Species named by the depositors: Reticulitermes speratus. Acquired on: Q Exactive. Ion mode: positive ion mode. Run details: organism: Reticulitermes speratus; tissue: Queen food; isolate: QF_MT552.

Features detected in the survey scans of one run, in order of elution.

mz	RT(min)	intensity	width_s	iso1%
318.9077	3.32	6.0e4	49	-
313.0278	3.32	5.4e4	103	-
287.1714	3.32	5.0e4	24	-
269.2112	3.32	4.2e4	66	-
302.9352	3.35	5.3e4	110	-
266.9378	3.35	4.3e4	38	-
304.2869	3.35	4.2e4	33	-
371.1008	3.41	4.4e4	48	-
404.2278	3.44	6.5e4	115	-
287.1675	3.44	5.3e4	58	-
524.3073	3.44	4.6e4	33	-
452.8726	3.44	4.1e4	66	-
287.8884	3.48	2.2e5	15	-
313.2122	3.48	1.8e5	11	-
317.9851	3.52	7.0e4	74	-
350.2532	3.52	4.9e4	8	-
304.1993	3.59	1.2e5	45	-
225.1849	3.59	4.7e4	66	-
339.9040	3.59	4.3e4	41	-
350.0601	3.62	6.7e4	85	-
360.2382	3.68	5.9e4	20	-
376.2330	3.71	9.2e4	89	-
360.2013	3.71	6.2e4	41	-
304.3097	3.75	1.1e5	16	-
228.2685	3.75	9.5e4	13	-
355.8762	3.75	6.8e4	37	-
432.2382	3.75	5.3e4	9	-
341.9239	3.75	4.7e4	23	-
445.8433	3.75	4.3e4	23	-
287.8885	3.79	2.8e5	11	-
271.9165	3.79	2.1e5	15	-
346.9384	3.79	1.4e5	15	-
331.9735	3.83	1.2e5	16	-
388.8437	3.83	1.2e5	13	-
375.8627	3.83	8.6e4	66	-
458.8733	3.83	6.4e4	23	-
325.9201	3.83	4.5e4	18	-
332.9112	3.86	5.2e4	25	-
368.9852	3.92	4.6e4	95	-
314.9437	3.92	4.4e4	47	-
414.2849	3.95	1.8e5	10	-
256.2270	3.95	1.3e5	25	-
308.0123	3.95	8.3e4	32	-
341.1956	3.95	5.1e4	24	-
266.9378	3.95	4.4e4	26	-
333.2270	3.99	1.4e5	12	-
336.9310	3.99	4.9e4	60	-
304.3032	4.03	1.6e5	33	-
350.2534	4.03	1.6e5	14	-
449.8142	4.03	1.1e5	13	-
453.3687	4.06	1.1e5	10	-
287.8884	4.10	2.4e5	14	-
331.9738	4.10	1.2e5	12	-
480.2807	4.10	4.5e4	56	-
430.2435	4.16	4.5e4	51	-
404.8886	4.16	4.5e4	121	-
394.2069	4.22	4.2e4	150	-
296.9649	4.30	6.0e4	9	-
404.3009	4.30	5.8e4	20	-
327.9187	4.30	4.8e4	10	-
314.2684	4.30	4.7e4	9	-
339.9038	4.30	4.4e4	23	-
304.1937	4.33	1.2e5	72	-
273.1694	4.33	1.1e5	9	-
290.1958	4.33	1.1e5	9	-
279.9819	4.33	5.5e4	82	-
268.2271	4.33	4.9e4	16	-
287.8885	4.37	2.0e5	15	-
392.2541	4.37	1.5e5	10	-
330.9151	4.37	1.1e5	29	-
375.8628	4.37	9.3e4	9	-
261.9588	4.37	7.5e4	16	-
402.8209	4.37	7.0e4	9	-
300.9208	4.37	6.1e4	34	-
407.8746	4.37	4.6e4	8	-
409.2810	4.41	1.3e5	8	-
330.9657	4.47	1.6e5	407	-
287.2380	4.47	8.1e4	39	-
304.2818	4.47	7.0e4	34	-
833.2415	4.47	5.6e4	77	-
438.2702	4.50	4.1e4	115	-
272.2585	4.53	2.8e5	10	-
387.1930	4.53	6.6e4	8	-
402.2485	4.53	5.0e4	54	-
548.3071	4.53	4.3e4	94	-
277.1801	4.56	1.0e5	10	-
304.1997	4.56	7.7e4	18	-
388.2328	4.56	5.4e4	47	-
678.3651	4.56	5.1e4	8	-
318.9436	4.60	2.4e5	10	-
247.9432	4.60	2.1e5	34	-
287.8884	4.60	2.0e5	12	-
331.9737	4.60	1.4e5	9	-
388.8438	4.60	1.2e5	10	-
294.2066	4.60	1.1e5	12	-
275.9382	4.60	1.1e5	14	-
326.9201	4.60	9.8e4	6	-
327.9189	4.60	6.5e4	6	-
290.9124	4.60	6.5e4	14	-
388.3419	4.60	4.9e4	112	-
